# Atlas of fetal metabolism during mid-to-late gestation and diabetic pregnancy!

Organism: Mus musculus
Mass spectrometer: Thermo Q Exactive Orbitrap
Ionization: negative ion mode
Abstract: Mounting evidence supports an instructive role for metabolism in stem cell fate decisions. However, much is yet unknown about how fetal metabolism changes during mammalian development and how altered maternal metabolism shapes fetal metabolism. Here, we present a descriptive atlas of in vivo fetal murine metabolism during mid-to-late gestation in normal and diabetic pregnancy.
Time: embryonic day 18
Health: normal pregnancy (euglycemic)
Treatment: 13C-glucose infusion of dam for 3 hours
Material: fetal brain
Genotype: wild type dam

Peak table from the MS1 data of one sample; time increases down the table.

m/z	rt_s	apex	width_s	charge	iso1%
262.9529	623	6.1e4	21	-	-
244.9519	623	5.4e4	17	-	-
210.9714	623	5.2e4	17	-	-
288.9493	623	4.3e4	21	-	-
351.0563	623	4.3e4	17	-	-
200.9854	623	3.0e4	30	-	-
169.9841	623	2.7e4	14	-	-
186.9641	623	2.3e4	24	-	-
182.9819	623	2.0e4	14	-	-
274.0566	623	1.7e4	24	-	-
226.9410	623	1.5e4	30	-	-
411.0887	623	1.5e4	14	-	-
116.9816	623	1.4e4	17	-	-
234.9131	623	1.2e4	24	-	-
769.0495	623	1.2e4	14	-	-
113.0343	623	1.0e4	69	-	-
189.0396	623	1.0e4	41	-	-
278.9201	623	9.6e3	17	-	-
229.0459	626	5.1e4	14	-	-
228.0506	626	4.1e4	14	-	-
390.9807	626	1.9e4	47	-	-
406.9015	626	1.2e4	20	-	-
203.0552	626	1.1e4	14	-	-
252.9142	629	1.8e5	17	-	-
348.9019	629	1.6e5	17	-	-
182.9907	629	9.4e4	70	-	-
401.0495	629	8.2e4	14	-	-
216.9181	629	7.7e4	17	-	-
344.0287	629	6.6e4	14	-	-
271.9245	629	5.7e4	14	-	-
308.0474	629	5.7e4	21	-	-
272.9215	629	5.7e4	14	-	-
404.0425	629	4.2e4	17	-	-
136.9387	629	4.0e4	21	-	-
96.9330	629	3.3e4	17	-	-
232.8828	629	2.8e4	14	-	-
238.9004	629	2.6e4	14	-	-
238.8894	629	1.9e4	27	-	-
218.9435	629	1.7e4	14	-	-
79.9556	629	1.5e4	124	-	-
184.9686	629	1.4e4	37	-	-
96.9929	629	1.3e4	48	-	-
339.0261	629	1.2e4	17	-	-
180.9804	629	1.1e4	14	-	-
98.9545	633	1.9e5	17	-	-
196.9222	633	1.0e5	14	-	-
182.9564	633	7.0e4	44	-	-
158.9333	633	5.5e4	21	-	-
96.9838	633	5.0e4	17	-	-
275.0170	633	4.4e4	27	-	-
272.9140	633	4.2e4	14	-	-
254.9034	633	3.6e4	14	-	-
395.0869	633	3.5e4	21	-	-
152.9163	633	3.5e4	21	-	-
96.9491	633	3.3e4	14	-	-
176.9315	633	3.2e4	14	-	-
96.9474	633	2.3e4	14	-	-
192.9091	633	2.0e4	14	-	-
134.9146	633	1.8e4	21	-	-
224.9054	633	1.8e4	17	-	-
288.9867	637	1.1e5	17	-	-
463.9847	637	4.1e4	24	1	29
539.9823	637	4.0e4	17	-	-
602.9034	637	3.8e4	21	-	-
111.0186	637	3.7e4	41	-	-
254.9906	637	3.0e4	17	-	-
220.5039	637	2.8e4	21	-	-
336.0155	637	2.6e4	14	-	-
403.9977	637	1.5e4	17	-	-
548.8929	637	1.3e4	24	-	-
175.0149	640	1.8e5	17	-	-
372.9698	640	9.6e4	20	1	35
130.0214	640	8.1e4	20	-	-
190.9911	640	7.3e4	31	-	-
526.9094	640	7.1e4	24	1	28
463.9982	640	6.6e4	28	-	-
176.0184	640	5.4e4	17	-	-
493.9448	640	4.5e4	17	-	-
131.0247	640	3.8e4	17	-	-
252.9594	640	3.7e4	24	-	-
520.9059	640	3.4e4	24	-	-
473.4729	640	3.0e4	17	-	-
522.9401	640	2.5e4	17	-	-
624.8880	640	2.4e4	24	-	-
371.9738	640	2.3e4	20	-	-
191.0535	640	2.0e4	27	-	-
362.0501	640	2.0e4	20	-	-
265.4670	640	1.9e4	20	-	-
191.0363	640	1.9e4	31	-	-
542.8874	640	1.8e4	17	-	-
86.0314	640	1.6e4	16	-	-
323.0278	640	1.5e4	24	-	-
191.0000	640	1.3e4	31	-	-
479.9632	640	1.3e4	17	-	-
240.9765	640	1.2e4	17	-	-
273.4643	640	1.1e4	20	-	-
294.9928	644	1.8e5	24	-	-
112.0108	644	1.4e5	24	-	-
113.0141	644	7.4e4	24	-	-
249.1446	644	7.3e4	20	-	-
